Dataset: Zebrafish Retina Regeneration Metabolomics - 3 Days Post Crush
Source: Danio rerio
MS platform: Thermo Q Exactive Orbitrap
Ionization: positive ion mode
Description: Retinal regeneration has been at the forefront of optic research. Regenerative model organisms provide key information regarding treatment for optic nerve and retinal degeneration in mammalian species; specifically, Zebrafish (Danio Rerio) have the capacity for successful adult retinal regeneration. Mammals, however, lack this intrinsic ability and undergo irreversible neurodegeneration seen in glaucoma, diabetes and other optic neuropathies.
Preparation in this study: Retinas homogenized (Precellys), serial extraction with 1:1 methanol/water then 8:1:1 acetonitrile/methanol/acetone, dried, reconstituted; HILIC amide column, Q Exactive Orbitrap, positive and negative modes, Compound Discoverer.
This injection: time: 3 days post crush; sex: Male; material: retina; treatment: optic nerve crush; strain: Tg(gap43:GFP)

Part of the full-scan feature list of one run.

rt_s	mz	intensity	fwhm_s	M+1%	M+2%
44	252.123	4.7e5	6	-	-
44	238.107	4.5e5	8	-	-
44	322.295	4.0e5	13	-	-
44	147.117	3.7e5	15	-	-
44	129.091	3.4e5	17	-	-
45	183.102	2.3e6	5	-	-
45	325.216	2.2e6	4	-	-
45	440.358	1.6e6	3	-	-
45	115.076	1.6e6	7	-	-
45	290.160	1.5e6	4	-	-
45	109.101	1.5e6	10	-	-
45	121.101	1.4e6	7	-	-
45	153.091	1.3e6	8	-	-
45	174.055	1.3e6	4	-	-
45	343.226	1.1e6	6	-	-
45	139.075	1.1e6	7	-	-
45	137.096	9.3e5	6	-	-
45	109.065	9.2e5	9	-	-
45	111.081	8.5e5	9	-	-
45	99.081	7.4e5	6	-	-
45	213.112	7.3e5	13	-	-
45	181.086	7.1e5	5	-	-
45	201.112	7.1e5	10	-	-
45	214.180	7.0e5	4	-	-
45	209.153	6.9e5	10	-	-
45	251.164	6.5e5	10	-	-
45	269.174	5.3e5	8	-	-
46	251.185	3.2e6	4	-	-
46	172.079	2.0e6	4	-	-
46	169.086	1.9e6	6	-	-
46	155.107	1.5e6	8	-	-
46	295.227	1.1e6	9	-	-
46	141.091	1.1e6	8	-	-
46	116.107	1.0e6	8	-	-
46	218.139	1.0e6	5	-	-
46	313.237	1.0e6	4	-	-
46	97.065	8.7e5	8	-	-
46	139.112	8.5e5	9	-	-
46	331.248	7.7e5	4	-	-
46	195.138	7.5e5	13	-	-
46	193.122	7.2e5	6	-	-
46	101.060	7.2e5	8	-	-
46	304.175	7.1e5	5	-	-
46	187.096	6.0e5	10	-	-
46	171.101	5.8e5	10	-	-
46	172.133	5.5e5	5	-	-
46	221.153	5.3e5	22	-	-
46	227.164	5.0e5	9	-	-
46	281.175	3.7e5	4	-	-
46	253.143	3.6e5	13	-	-
46	399.214	3.6e5	7	-	-
46	319.226	3.1e5	10	-	-
47	216.196	2.7e6	3	-	-
47	136.105	2.6e6	3	-	-
47	128.107	1.9e6	5	-	-
47	387.310	1.8e6	3	-	-
47	111.117	9.6e5	5	-	-
47	239.128	8.2e5	13	-	-
47	165.091	8.0e5	10	-	-
47	391.010	8.0e5	4	-	-
47	223.133	6.4e5	6	-	-
47	151.112	6.4e5	10	-	-
47	264.973	5.7e5	6	-	-
47	348.201	5.3e5	9	-	-
47	241.143	5.1e5	12	-	-
47	195.101	4.7e5	10	-	-
47	410.253	4.4e5	5	-	-
47	177.127	4.3e5	8	-	-
47	225.112	3.7e5	13	-	-
47	285.169	3.2e5	6	-	-
48	140.073	2.4e6	4	-	-
48	182.071	1.5e6	6	-	-
48	144.029	1.1e6	4	-	-
48	193.144	1.1e6	6	-	-
48	196.091	5.9e5	3	-	-
48	361.237	5.8e5	4	-	-
48	333.206	4.9e5	10	-	-
48	85.067	4.4e5	7	-	-
48	259.154	3.2e5	7	-	-
48	87.726	2.4e5	5	-	-
49	144.052	3.3e6	4	-	-
49	144.043	2.8e6	6	-	-
49	144.030	2.2e6	4	-	-
49	144.066	1.8e6	5	-	-
49	144.059	1.2e6	4	-	-
49	144.042	1.2e6	5	-	-
49	209.074	1.1e6	4	-	-
49	144.039	1.0e6	3	-	-
49	202.089	1.0e6	4	-	-
49	87.726	5.3e5	6	-	-
49	113.028	4.6e5	6	-	-
49	392.287	3.8e5	6	-	-
49	257.138	3.5e5	10	-	-
49	322.076	3.0e5	8	-	-
50	197.117	3.1e6	4	16	-
50	215.128	2.5e6	4	-	-
50	232.154	1.8e6	3	-	-
50	198.089	1.3e6	6	-	-
50	144.055	1.1e6	4	-	-
50	237.110	1.0e6	5	-	-
50	224.092	1.0e6	3	-	-
50	252.157	8.9e5	4	-	-
50	244.139	6.3e5	8	-	-
50	420.331	4.3e5	16	-	-
50	402.248	2.7e5	6	-	-
51	198.149	2.9e6	6	-	-
51	165.112	1.5e6	8	-	-
51	341.211	1.3e6	12	-	-
51	216.159	1.0e6	5	-	-
51	138.122	2.5e5	6	-	-
52	417.224	6.1e5	5	-	-
52	140.107	5.6e5	3	-	-
52	223.095	4.4e5	8	-	-
52	401.229	2.9e5	5	-	-
53	221.074	2.2e6	6	-	-
53	167.107	9.0e5	18	-	-
53	205.122	4.8e5	13	-	-
53	189.073	4.1e5	4	-	-
54	291.134	3.5e6	3	-	-
54	173.081	2.1e6	4	-	-
54	211.096	3.3e5	7	-	-
55	138.066	2.3e6	4	-	-
55	107.053	2.0e6	4	-	-
55	197.092	1.5e6	4	-	-
55	245.138	1.4e6	3	-	-
55	212.143	3.3e5	7	-	-
55	148.095	2.9e5	14	-	-
55	172.152	2.3e5	7	-	-
56	359.221	2.5e6	3	-	-
56	203.132	2.1e6	7	-	-
56	132.102	1.7e6	6	-	-
56	156.102	1.6e6	3	-	-
56	375.216	1.4e6	3	-	-
56	357.206	1.4e6	3	-	-
56	209.138	1.4e6	5	-	-
56	115.076	1.3e6	8	-	-
56	119.086	7.7e5	9	-	-
56	193.122	7.2e5	8	-	-
56	377.232	5.8e5	10	-	-
56	328.233	5.6e5	6	-	-
56	373.201	5.1e5	3	-	-
56	230.124	4.5e5	8	-	-
56	393.227	4.2e5	8	-	-
56	116.071	4.0e5	15	-	-
56	137.107	2.7e5	5	-	-
56	91.055	2.3e5	8	-	-
57	135.081	2.5e6	3	-	-
57	86.061	2.2e6	5	-	-
57	242.284	1.3e6	4	-	-
57	102.128	1.1e6	5	-	-
57	129.053	6.2e5	6	-	-
57	142.086	5.4e5	5	-	-
57	220.182	5.1e5	9	-	-
57	226.159	4.2e5	5	-	-
57	158.096	3.8e5	8	-	-
57	789.517	3.4e5	26	-	-
57	87.722	3.4e5	25	-	-
57	274.165	2.8e5	4	-	-
57	121.086	2.3e5	10	-	-
57	284.294	1.9e5	6	-	-
58	168.123	3.1e6	3	-	-
58	431.247	2.5e6	4	-	-
58	270.315	2.1e6	4	-	-
58	178.159	1.7e6	5	-	-
58	125.107	8.6e5	10	-	-
58	148.112	7.4e5	5	-	-
58	116.107	7.4e5	9	-	-
58	162.128	5.3e5	6	-	-
58	190.144	5.0e5	17	-	-
58	156.138	4.2e5	8	-	-
58	178.134	4.1e5	12	-	-
58	224.201	3.9e5	7	-	-
58	277.191	3.6e5	4	-	-
58	83.061	3.5e5	8	-	-
58	223.064	2.7e5	5	-	-
59	204.069	2.3e6	3	-	-
59	334.159	2.1e6	4	-	-
59	97.618	2.1e6	3	-	-
59	279.144	1.7e6	4	-	-
59	107.071	1.3e6	5	-	-
59	288.289	7.5e5	12	-	-
59	163.133	7.2e5	3	-	-
59	256.300	6.8e5	3	-	-
59	906.600	6.3e5	4	-	-
59	173.081	5.8e5	6	-	-
59	328.139	5.5e5	6	-	-
59	236.024	5.4e5	5	-	-
60	432.280	3.2e6	4	-	-
60	304.284	2.1e5	7	-	-
61	79.030	2.8e6	3	-	-
61	476.306	1.7e6	4	-	-
61	462.242	2.8e5	5	-	-
62	284.237	2.4e6	6	24	-
62	192.175	8.0e5	6	-	-
62	139.050	7.8e5	8	-	-
62	121.040	5.3e5	6	-	-
62	267.001	4.8e5	5	-	-
62	78.629	4.2e5	9	-	-
63	158.035	1.6e6	4	-	-
63	900.550	1.3e6	9	67	28
